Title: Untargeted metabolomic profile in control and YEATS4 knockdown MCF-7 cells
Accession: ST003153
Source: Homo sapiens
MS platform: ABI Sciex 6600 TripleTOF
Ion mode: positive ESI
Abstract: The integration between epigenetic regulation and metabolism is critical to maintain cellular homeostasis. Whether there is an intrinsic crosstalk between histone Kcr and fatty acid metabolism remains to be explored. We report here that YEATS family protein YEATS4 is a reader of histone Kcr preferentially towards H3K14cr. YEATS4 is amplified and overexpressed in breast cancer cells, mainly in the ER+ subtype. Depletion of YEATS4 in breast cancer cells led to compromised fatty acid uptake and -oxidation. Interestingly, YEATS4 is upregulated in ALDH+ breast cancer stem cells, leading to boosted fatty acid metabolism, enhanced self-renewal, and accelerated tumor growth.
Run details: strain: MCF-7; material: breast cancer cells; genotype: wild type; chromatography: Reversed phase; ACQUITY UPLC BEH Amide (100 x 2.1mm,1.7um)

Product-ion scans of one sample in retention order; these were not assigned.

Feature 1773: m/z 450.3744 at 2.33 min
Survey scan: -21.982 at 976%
mz: [450.377,376.263,261.171,191.077,117.059,109.101,95.086,93.007,85.032,81.070,67.058,61.938,60.083,48.974]
ab: [100,15,15,15,7,7,15,7,29,7,7,7,7,7]

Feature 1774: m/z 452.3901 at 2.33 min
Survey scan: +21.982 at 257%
mz: [452.392,450.389,150.053,136.064,120.087,97.106,86.100,85.032,70.998,69.071,60.088,57.933,46.976,45.035]
ab: [100,20,20,20,63,20,10,69,10,10,10,10,10,10]

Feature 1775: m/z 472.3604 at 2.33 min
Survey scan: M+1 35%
mz: [472.354,133.108,123.120,121.104,119.091,109.105,95.092,93.072,85.029,81.077,79.054,69.070,67.056,60.082]
ab: [100,9,6,6,6,6,12,9,18,6,9,6,12,12]

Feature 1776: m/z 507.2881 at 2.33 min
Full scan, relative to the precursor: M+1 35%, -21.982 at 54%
mz: [472.369,335.272,313.293,197.017,195.008,177.983,175.148,159.121,134.066,129.952,120.854,115.998,97.951,95.089]
ab: [85,34,68,17,100,17,17,17,17,34,17,17,17,34]

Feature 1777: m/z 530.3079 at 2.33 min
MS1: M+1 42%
mz: [389.278,313.288,163.117,147.039,144.925,142.165,129.074,123.122,122.074,120.942,103.042,81.038,69.071,57.032]
ab: [100,40,20,20,20,20,20,40,100,20,80,20,20,20]

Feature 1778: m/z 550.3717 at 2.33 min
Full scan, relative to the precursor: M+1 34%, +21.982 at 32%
mz: [409.345,203.186,184.079]
ab: [3,3,100]

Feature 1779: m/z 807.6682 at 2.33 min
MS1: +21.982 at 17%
mz: [807.679,748.522,666.544,184.079,125.005,86.100]
ab: [30,4,9,100,4,6]

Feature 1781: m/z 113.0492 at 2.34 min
mz: [96.019,95.062,83.022,82.059,70.069,69.013,68.049,56.927,51.918,44.919,44.011,43.030,42.036,41.040]
ab: [20,40,20,20,40,20,20,20,20,20,17,100,40,17]

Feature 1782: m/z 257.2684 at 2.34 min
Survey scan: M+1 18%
mz: [239.107,230.261,135.059,125.072,110.024,93.068,89.071,72.047,62.062,61.084,57.070,45.018,44.902,44.051]
ab: [100,100,50,50,50,50,100,50,50,50,50,50,50,50]

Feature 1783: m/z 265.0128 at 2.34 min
mz: [251.993,238.000,223.987,212.243,196.972,177.069,149.019,136.067,134.016,132.087,122.079,100.039,88.004,86.008]
ab: [24,18,100,12,44,12,12,29,12,12,12,12,12,12]

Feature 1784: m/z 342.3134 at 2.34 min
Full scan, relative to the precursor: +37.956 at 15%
mz: [282.283,237.155,223.979,172.041,164.143,142.088,136.067,130.092,98.979,88.075,73.031,60.048,57.069,50.923]
ab: [100,60,40,20,20,20,20,20,20,20,20,20,20,20]

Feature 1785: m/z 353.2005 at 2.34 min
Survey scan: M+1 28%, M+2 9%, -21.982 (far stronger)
mz: [275.218,266.712,216.093,210.158,185.156,176.070,164.929,148.068,136.008,115.089,113.973,111.106,70.063,61.056]
ab: [100,16,8,16,8,8,8,8,8,8,8,8,8,8]

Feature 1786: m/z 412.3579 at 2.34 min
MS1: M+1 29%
mz: [361.146,353.265,275.213,171.905,170.137,161.009,144.110,130.056,126.099,117.092,112.135,95.092,85.030,60.081]
ab: [40,40,40,20,20,20,20,20,20,20,20,20,100,40]

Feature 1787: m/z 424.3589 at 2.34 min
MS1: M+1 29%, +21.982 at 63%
mz: [424.354,412.368,111.122,99.911,86.077,85.030,83.089,81.097,71.087,69.071,67.053,60.087,55.053,53.003]
ab: [100,21,11,11,11,97,21,11,11,21,11,21,11,11]

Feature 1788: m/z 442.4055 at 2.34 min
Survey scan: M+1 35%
mz: [442.407,424.348,267.828,253.810,246.784,214.927,210.188,162.129,154.883,87.035,85.030,83.076,59.050,57.034]
ab: [100,19,19,10,10,10,10,10,10,19,68,10,19,10]

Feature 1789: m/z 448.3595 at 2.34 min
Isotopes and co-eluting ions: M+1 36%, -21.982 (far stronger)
mz: [448.360,442.401,389.273,149.036,145.901,144.102,133.106,119.088,105.071,95.090,85.030,81.070,67.055,60.083]
ab: [100,22,16,11,11,11,11,11,11,22,27,11,11,16]

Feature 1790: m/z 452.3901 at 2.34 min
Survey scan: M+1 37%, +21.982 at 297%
mz: [452.389,448.357,279.179,144.104,142.814,136.062,134.100,133.084,132.108,130.085,120.087,97.106,85.030,83.082]
ab: [100,24,16,8,8,8,8,8,8,8,40,16,55,8]

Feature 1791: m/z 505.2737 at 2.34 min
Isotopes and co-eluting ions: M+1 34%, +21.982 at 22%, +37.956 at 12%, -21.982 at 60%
mz: [505.270,452.392,311.281,195.006,120.080,97.103,89.871,86.099,85.032,83.086,82.958,79.039,73.874,69.073]
ab: [15,15,20,100,5,5,5,10,5,5,5,5,5,5]

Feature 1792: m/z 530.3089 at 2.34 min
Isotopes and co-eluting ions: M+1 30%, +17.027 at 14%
mz: [505.450,409.308,389.281,311.259,203.188,195.008,157.061,154.142,122.079,119.093,107.144,103.044,79.053,72.084]
ab: [23,23,100,23,23,35,23,23,23,23,12,58,12,12]

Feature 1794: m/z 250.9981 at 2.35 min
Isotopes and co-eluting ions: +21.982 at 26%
mz: [223.981,196.976,147.066,137.051,107.966,102.043,99.101,91.896,91.028,88.042,82.041,59.051,55.059,54.061]
ab: [100,36,18,27,9,18,9,9,9,9,9,18,9,9]

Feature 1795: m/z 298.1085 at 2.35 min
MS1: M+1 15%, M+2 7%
mz: [136.067,97.030,75.028,61.013]
ab: [100,5,4,5]

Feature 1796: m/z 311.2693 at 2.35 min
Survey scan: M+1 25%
mz: [298.361,250.992,136.070,123.080,97.103,93.077,85.108,83.083,81.072,79.056,69.071,57.073,45.055,43.016]
ab: [100,50,100,50,50,25,50,50,50,50,50,50,25,25]

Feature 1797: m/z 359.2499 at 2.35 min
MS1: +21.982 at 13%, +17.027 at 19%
mz: [296.212,279.186,271.097,269.120,253.168,243.098,238.230,159.119,136.064,132.014,97.015,95.092,87.031,57.070]
ab: [81,55,41,27,27,27,100,27,27,41,27,27,27,27]

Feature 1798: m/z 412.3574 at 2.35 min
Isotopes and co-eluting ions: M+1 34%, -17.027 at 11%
mz: [412.353,353.294,303.801,296.216,238.234,144.107,109.101,85.030,83.053,81.073,75.086,70.061,69.074,60.084]
ab: [45,14,14,14,14,20,14,100,7,7,7,7,7,7]

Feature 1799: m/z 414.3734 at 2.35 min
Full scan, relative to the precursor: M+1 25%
mz: [414.368,412.356,362.122,355.294,353.276,271.276,253.257,136.064,95.086,85.030,60.083]
ab: [75,8,8,20,5,5,8,5,5,100,27]

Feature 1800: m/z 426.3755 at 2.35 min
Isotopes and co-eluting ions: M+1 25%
mz: [426.374,367.296,265.261,85.030,60.082]
ab: [95,7,5,100,15]

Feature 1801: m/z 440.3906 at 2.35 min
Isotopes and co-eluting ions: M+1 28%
mz: [440.385,426.377,381.314,367.299,327.146,311.239,283.202,123.122,111.081,109.108,95.088,85.029,60.081,57.071]
ab: [32,100,6,10,6,6,6,4,4,4,4,57,8,4]

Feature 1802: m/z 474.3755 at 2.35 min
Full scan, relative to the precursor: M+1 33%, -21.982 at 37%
mz: [474.375,440.376,361.127,147.122,119.087,107.090,105.072,95.086,85.028,81.072,79.056,69.071,67.058,60.083]
ab: [100,8,8,5,8,8,5,5,25,5,5,5,5,8]

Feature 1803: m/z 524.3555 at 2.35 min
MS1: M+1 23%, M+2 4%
mz: [524.360,184.077]
ab: [5,100]

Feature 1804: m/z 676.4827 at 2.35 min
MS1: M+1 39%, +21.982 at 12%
mz: [676.475,184.077]
ab: [59,100]

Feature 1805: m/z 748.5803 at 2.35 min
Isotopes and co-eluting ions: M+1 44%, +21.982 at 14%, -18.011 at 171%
mz: [748.580,730.568,676.490,494.352,476.324,184.077]
ab: [100,17,11,2,3,79]

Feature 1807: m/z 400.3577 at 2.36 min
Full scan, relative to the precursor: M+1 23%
mz: [400.362,341.287,239.255,144.105,85.032,60.083]
ab: [31,11,4,4,100,9]

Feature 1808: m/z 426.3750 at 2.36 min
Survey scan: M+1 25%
mz: [426.377,367.299,265.268,144.107,85.032,60.083]
ab: [87,7,3,5,100,15]

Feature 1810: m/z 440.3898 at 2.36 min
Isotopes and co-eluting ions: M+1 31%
mz: [440.391,428.382,381.304,369.314,327.136,297.282,267.277,144.102,123.122,85.029,71.086,60.080]
ab: [57,59,10,12,7,5,7,5,5,100,5,18]

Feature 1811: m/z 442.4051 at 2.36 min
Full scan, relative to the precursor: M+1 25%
mz: [442.411,440.400,383.329,233.237,192.148,157.070,144.107,123.114,120.044,95.085,85.032,70.064,60.084,57.034]
ab: [82,24,31,8,8,8,8,8,8,8,100,8,8,8]

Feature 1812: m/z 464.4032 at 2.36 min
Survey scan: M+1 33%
mz: [464.401,442.390,343.031,240.099,222.851,184.081,125.002,113.123,86.102,85.030,66.089,60.084,54.976,45.984]
ab: [100,10,7,3,3,10,7,3,7,7,3,7,3,3]

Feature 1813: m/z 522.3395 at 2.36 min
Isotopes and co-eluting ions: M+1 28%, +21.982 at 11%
mz: [522.341,464.422,300.774,283.891,249.967,240.951,193.015,184.986,184.079,182.890,178.096,142.865,134.169,86.100]
ab: [9,9,3,3,3,3,6,3,100,3,3,3,3,9]

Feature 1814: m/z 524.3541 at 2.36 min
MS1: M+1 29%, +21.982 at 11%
mz: [524.347,184.079]
ab: [7,100]

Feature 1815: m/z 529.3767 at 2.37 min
mz: [529.370,524.276,436.055,408.317,184.079,122.075]
ab: [6,4,4,18,12,100]

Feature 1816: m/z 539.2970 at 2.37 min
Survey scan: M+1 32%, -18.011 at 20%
mz: [417.053,408.317,385.280,367.337,311.249,293.239,283.242,282.066,247.074,185.088,184.076,155.017,122.082,85.064]
ab: [21,21,100,32,32,32,21,32,21,21,43,32,21,21]

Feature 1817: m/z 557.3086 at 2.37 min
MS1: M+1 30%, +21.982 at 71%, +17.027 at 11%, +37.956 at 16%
mz: [416.321,385.285,311.247,293.247,247.074,223.160,184.077,183.120,169.096,161.134,155.019,122.078,105.038,98.986]
ab: [25,100,25,37,25,25,25,25,12,25,25,62,25,25]

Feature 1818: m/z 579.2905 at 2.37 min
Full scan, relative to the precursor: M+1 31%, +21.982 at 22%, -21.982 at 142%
mz: [579.294,561.266,425.278,385.277,195.012,193.144,185.091,184.081,173.020,155.019,117.073,106.012,98.986,89.062]
ab: [100,15,15,15,15,7,7,7,7,7,7,7,7,7]

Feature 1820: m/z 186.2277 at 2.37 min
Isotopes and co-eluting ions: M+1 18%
mz: [141.080,104.118,96.055,93.058,84.997,84.086,80.050,72.084,70.030,57.069,47.037,44.041,43.063,41.037]
ab: [100,50,50,50,50,50,100,50,50,50,50,50,50,100]

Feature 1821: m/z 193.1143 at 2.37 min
mz: [175.110,149.087,148.094,134.076,122.075,120.058,110.075,107.064,81.046,59.050,54.037]
ab: [18,7,7,9,100,5,5,7,12,9,5]

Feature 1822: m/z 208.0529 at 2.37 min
mz: [193.154,192.146,178.122,162.131,148.113,123.073,120.083,110.063,82.067,80.053,61.012,58.997,56.050,42.023]
ab: [100,21,21,14,14,14,21,21,14,14,50,14,21,7]

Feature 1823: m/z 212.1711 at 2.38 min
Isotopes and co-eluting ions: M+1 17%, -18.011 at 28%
mz: [208.172,193.154,183.097,125.101,110.035,109.014,107.859,107.063,94.067,58.074,55.058,53.043,45.040,44.052]
ab: [100,75,50,50,25,50,25,25,25,25,25,50,25,25]

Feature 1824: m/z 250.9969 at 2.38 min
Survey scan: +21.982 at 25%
mz: [223.983,196.972,149.026,147.057,137.048,120.043,102.042,101.063,70.029,59.050,52.933,49.979,42.033,41.042]
ab: [100,39,8,8,8,8,8,8,8,8,4,4,4,4]

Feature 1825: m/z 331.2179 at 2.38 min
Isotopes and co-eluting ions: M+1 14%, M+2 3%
mz: [331.216,314.187,286.190,285.214,268.183,251.153,225.144,210.190,173.138,132.016,97.015,95.088,87.027,81.072]
ab: [12,26,37,11,79,21,10,100,9,9,23,14,8,11]

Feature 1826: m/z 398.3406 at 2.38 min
mz: [398.345,314.189,286.190,285.211,268.183,237.227,210.192,121.109,97.013,95.088,85.029,83.087,81.073,60.083]
ab: [48,9,16,9,39,13,47,9,9,6,100,9,6,20]

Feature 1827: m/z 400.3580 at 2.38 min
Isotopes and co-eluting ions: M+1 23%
mz: [400.353,341.284,239.248,144.104,85.030,60.082]
ab: [39,10,6,3,100,14]

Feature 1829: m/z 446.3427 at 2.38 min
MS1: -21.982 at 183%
mz: [446.339,428.388,369.300,267.279,211.157,187.114,161.136,144.109,135.116,85.032,83.090,79.057,67.054,60.083]
ab: [32,100,21,10,6,6,6,6,6,51,6,6,6,13]

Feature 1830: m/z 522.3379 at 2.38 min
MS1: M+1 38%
mz: [522.344,446.351,316.335,184.077]
ab: [7,5,5,100]

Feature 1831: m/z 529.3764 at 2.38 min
mz: [529.376,408.317,184.076,122.073]
ab: [3,19,5,100]

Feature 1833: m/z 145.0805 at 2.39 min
mz: [145.079,131.971,118.069,117.061,103.959,99.057,91.057,81.045,77.024,71.063,65.036,63.958,62.932,54.038]
ab: [19,19,100,10,19,14,60,5,5,14,10,5,35,5]

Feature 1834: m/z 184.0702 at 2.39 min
mz: [166.065,142.011,129.068,125.003,124.008,118.072,111.062,104.109,101.953,86.099,82.999,60.082,58.065,57.070]
ab: [11,11,11,17,17,23,11,100,47,11,11,23,11,11]

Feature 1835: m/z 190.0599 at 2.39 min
mz: [145.081,127.023,105.002,104.108,98.064,88.041,86.993,86.062,58.996,58.067,44.054,43.019,42.036,41.039]
ab: [18,28,18,18,28,18,28,37,100,18,9,18,18,9]

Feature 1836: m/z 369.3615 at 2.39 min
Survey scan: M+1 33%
mz: [369.357,324.341,323.171,310.288,279.173,260.719,198.064,135.089,100.077,98.064,95.082,93.070,83.049,46.932]
ab: [19,13,13,50,6,6,6,6,100,13,6,6,13,6]

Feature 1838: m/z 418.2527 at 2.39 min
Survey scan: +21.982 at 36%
mz: [398.348,245.198,174.059,146.066,141.108,122.030,111.068,104.055,101.062,95.088,86.100,85.028,60.081,40.958]
ab: [58,46,23,23,23,12,12,12,12,23,100,58,23,12]

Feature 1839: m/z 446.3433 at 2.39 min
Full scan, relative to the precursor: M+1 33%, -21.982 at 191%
mz: [446.342,161.138,144.105,123.117,121.103,107.084,95.089,93.070,91.052,85.028,81.071,79.056,74.047,60.082]
ab: [100,15,10,10,15,10,10,10,10,41,20,10,10,15]

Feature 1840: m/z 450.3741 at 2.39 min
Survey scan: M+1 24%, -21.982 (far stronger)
mz: [450.380,446.348,123.117,111.068,110.067,109.111,107.076,102.092,95.092,85.034,83.083,81.072,67.055,60.081]
ab: [100,27,18,9,9,9,9,9,18,27,18,18,18,18]

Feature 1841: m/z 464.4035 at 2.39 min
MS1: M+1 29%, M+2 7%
mz: [464.404,450.371,347.324,204.906,185.084,184.079,168.959,140.981,125.005,124.064,86.096,81.060,74.092,60.081]
ab: [100,16,7,3,3,13,7,3,10,3,10,3,7,7]

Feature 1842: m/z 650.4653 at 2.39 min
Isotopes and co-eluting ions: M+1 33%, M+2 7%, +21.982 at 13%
mz: [650.464,464.407,184.079]
ab: [83,4,100]

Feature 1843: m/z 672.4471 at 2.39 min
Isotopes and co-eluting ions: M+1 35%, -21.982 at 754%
mz: [672.443,654.438,650.464,613.377,537.393,533.371,531.419,490.890,489.384,198.777,184.081,133.085,86.098,64.908]
ab: [100,10,64,40,10,10,10,10,10,5,44,10,5,5]

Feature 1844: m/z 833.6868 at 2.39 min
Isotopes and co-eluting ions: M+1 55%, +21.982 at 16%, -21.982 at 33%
mz: [833.684,815.692,789.558,672.446,613.391,489.390,404.119,184.079]
ab: [59,4,4,8,4,4,4,100]

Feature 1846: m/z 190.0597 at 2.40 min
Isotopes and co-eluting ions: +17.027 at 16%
mz: [118.063,109.055,105.006,98.061,91.053,89.046,86.992,86.068,84.907,70.070,60.028,58.994,58.067,55.052]
ab: [25,25,75,50,25,25,100,50,25,25,25,100,25,25]

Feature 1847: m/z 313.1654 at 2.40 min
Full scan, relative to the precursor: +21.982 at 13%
mz: [184.097,181.079,163.038,154.051,149.026,146.064,136.069,123.080,120.086,111.043,103.052,97.901,91.053,80.053]
ab: [6,6,6,6,13,6,13,6,100,6,6,6,6,6]

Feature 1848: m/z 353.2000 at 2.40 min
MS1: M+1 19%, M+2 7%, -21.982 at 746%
mz: [353.200,289.189,275.223,268.089,253.238,234.070,211.129,162.135,160.107,136.070,120.086,107.089,63.085,43.019]
ab: [11,6,100,6,6,6,6,11,6,11,6,6,6,6]

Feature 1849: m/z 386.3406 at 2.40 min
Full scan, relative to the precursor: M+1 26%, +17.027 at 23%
mz: [386.340,327.259,225.222,151.052,150.836,148.085,136.074,130.056,129.074,98.064,95.089,85.030,71.092,60.082]
ab: [49,14,14,7,7,7,14,14,14,7,7,100,7,27]

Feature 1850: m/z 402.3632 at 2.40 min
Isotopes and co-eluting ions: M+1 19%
mz: [343.294,169.101,158.040,144.110,136.057,133.089,126.082,109.079,89.062,87.033,86.036,85.032,83.080,60.083]
ab: [12,6,6,12,6,6,6,6,12,18,12,100,12,18]

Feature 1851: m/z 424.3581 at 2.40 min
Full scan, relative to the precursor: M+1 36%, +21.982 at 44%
mz: [424.357,193.162,161.136,144.109,135.121,133.110,116.002,111.120,109.104,97.105,95.089,85.029,69.070,60.082]
ab: [86,6,4,8,4,6,4,6,4,6,4,100,6,10]

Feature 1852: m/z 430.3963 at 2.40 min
mz: [430.398,424.349,371.312,139.157,136.914,129.068,98.986,98.100,87.044,86.030,85.033,83.063,64.922,60.084]
ab: [100,46,15,7,7,7,15,7,15,22,75,7,7,15]

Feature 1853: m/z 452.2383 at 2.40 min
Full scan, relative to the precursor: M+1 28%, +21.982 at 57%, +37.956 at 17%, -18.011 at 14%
mz: [430.386,280.270,279.182,174.057,136.074,131.084,120.081,104.059,97.044,89.058,85.034,83.091,60.082,47.945]
ab: [8,12,28,8,8,8,100,8,4,4,20,4,8,4]

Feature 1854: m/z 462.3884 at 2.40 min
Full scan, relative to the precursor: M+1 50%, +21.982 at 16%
mz: [452.375,445.135,429.098,341.025,184.079,136.077,125.003,124.017,120.087,116.939,90.101,86.100,73.051,71.073]
ab: [16,24,24,40,100,8,24,8,16,8,8,24,8,8]

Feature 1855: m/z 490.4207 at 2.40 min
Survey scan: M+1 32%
mz: [490.423,462.383,291.121,284.996,279.217,269.169,184.078,166.078,144.154,138.078,136.066,125.005,86.105,59.055]
ab: [100,28,9,9,9,9,37,9,9,9,9,28,9,9]

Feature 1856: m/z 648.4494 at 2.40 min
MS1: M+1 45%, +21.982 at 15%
mz: [648.451,507.424,490.426,472.391,184.078,86.102]
ab: [73,4,6,4,100,4]

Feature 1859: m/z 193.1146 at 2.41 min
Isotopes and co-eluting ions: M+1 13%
mz: [193.117,175.102,149.084,148.099,134.079,123.086,122.076,121.078,107.067,93.047,81.050,54.036,43.005,42.036]
ab: [13,23,13,10,19,6,100,10,6,10,45,3,3,3]

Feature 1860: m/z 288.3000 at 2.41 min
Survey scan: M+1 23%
mz: [214.258,148.084,125.124,122.078,120.107,111.115,107.064,102.092,84.047,75.050,71.090,58.067,57.069,43.055]
ab: [100,33,33,67,100,33,33,33,67,67,33,100,67,33]

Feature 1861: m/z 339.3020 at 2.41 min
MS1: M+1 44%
mz: [288.881,288.303,121.104,109.104,104.054,98.978,97.106,95.084,84.084,83.087,81.078,69.073,67.055,61.008]
ab: [50,100,50,50,50,25,25,25,25,25,25,50,25,25]

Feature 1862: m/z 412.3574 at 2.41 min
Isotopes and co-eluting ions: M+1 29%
mz: [412.359,353.274,269.263,251.249,233.233,157.054,144.110,95.090,85.030,60.081]
ab: [49,10,5,3,3,3,3,3,100,11]

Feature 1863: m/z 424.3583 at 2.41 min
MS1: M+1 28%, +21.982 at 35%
mz: [424.357,412.365,157.054,144.104,129.034,111.118,109.111,97.102,95.088,85.032,83.087,69.069,60.083,55.055]
ab: [95,5,5,6,3,5,3,3,3,100,5,8,17,3]

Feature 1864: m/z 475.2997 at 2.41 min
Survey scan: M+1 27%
mz: [424.363,339.299,211.049,150.014,137.006,98.096,97.103,95.089,86.907,85.029,69.067,60.089,55.054,50.954]
ab: [100,16,16,8,16,8,16,16,8,41,8,8,8,8]

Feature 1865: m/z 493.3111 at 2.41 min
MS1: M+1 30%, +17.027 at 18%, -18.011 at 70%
mz: [339.296,265.268,247.244,177.167,155.012,137.133,98.986,97.100,95.085,86.096,83.086,81.073,79.992,55.056]
ab: [100,15,15,15,31,15,8,8,15,8,15,15,8,8]

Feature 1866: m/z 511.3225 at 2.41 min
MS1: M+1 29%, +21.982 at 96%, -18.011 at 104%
mz: [475.291,340.304,339.304,265.259,247.069,185.089,184.079,155.016,85.033,81.071,69.073,67.055,59.990,55.056]
ab: [7,11,100,7,7,7,11,7,11,7,7,7,4,4]

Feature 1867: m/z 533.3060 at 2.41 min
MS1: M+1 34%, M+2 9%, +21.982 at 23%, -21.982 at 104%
mz: [533.299,515.302,511.484,441.256,379.303,339.304,195.008,176.997,143.026,122.075,120.080,91.111,85.029,60.081]
ab: [100,9,18,9,9,22,22,13,13,9,9,4,9,4]

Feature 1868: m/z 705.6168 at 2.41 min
mz: [185.080,184.077]
ab: [8,100]

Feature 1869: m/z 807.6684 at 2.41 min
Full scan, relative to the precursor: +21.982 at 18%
mz: [807.664,705.556,301.374,294.709,251.788,194.820,186.083,185.231,185.089,184.077,150.174,136.982,124.829,115.974]
ab: [55,38,3,3,3,3,3,3,6,100,3,3,3,3]

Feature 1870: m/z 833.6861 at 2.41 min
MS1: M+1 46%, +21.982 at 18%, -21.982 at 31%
mz: [815.644,807.684,184.081]
ab: [4,6,100]

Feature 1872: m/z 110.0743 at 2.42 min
mz: [95.041,93.047,83.064,82.057,67.044,66.038,61.933,56.051,45.903,45.033,42.992,42.035,40.988,40.030]
ab: [33,67,100,67,33,33,33,67,33,29,29,33,29,33]

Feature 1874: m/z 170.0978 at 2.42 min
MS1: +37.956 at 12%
mz: [153.050,134.063,110.076,93.047,83.064,81.045,56.051]
ab: [3,7,100,33,49,5,6]

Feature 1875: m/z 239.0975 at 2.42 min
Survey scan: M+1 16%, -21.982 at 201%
mz: [231.241,125.076,110.073,98.978,98.000,95.055,93.046,89.035,88.053,84.032,83.064,81.052,74.033,60.963]
ab: [40,40,100,100,20,20,40,20,20,20,60,20,20,20]

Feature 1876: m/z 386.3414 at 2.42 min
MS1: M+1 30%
mz: [327.271,144.107,85.030,60.084]
ab: [10,4,100,6]
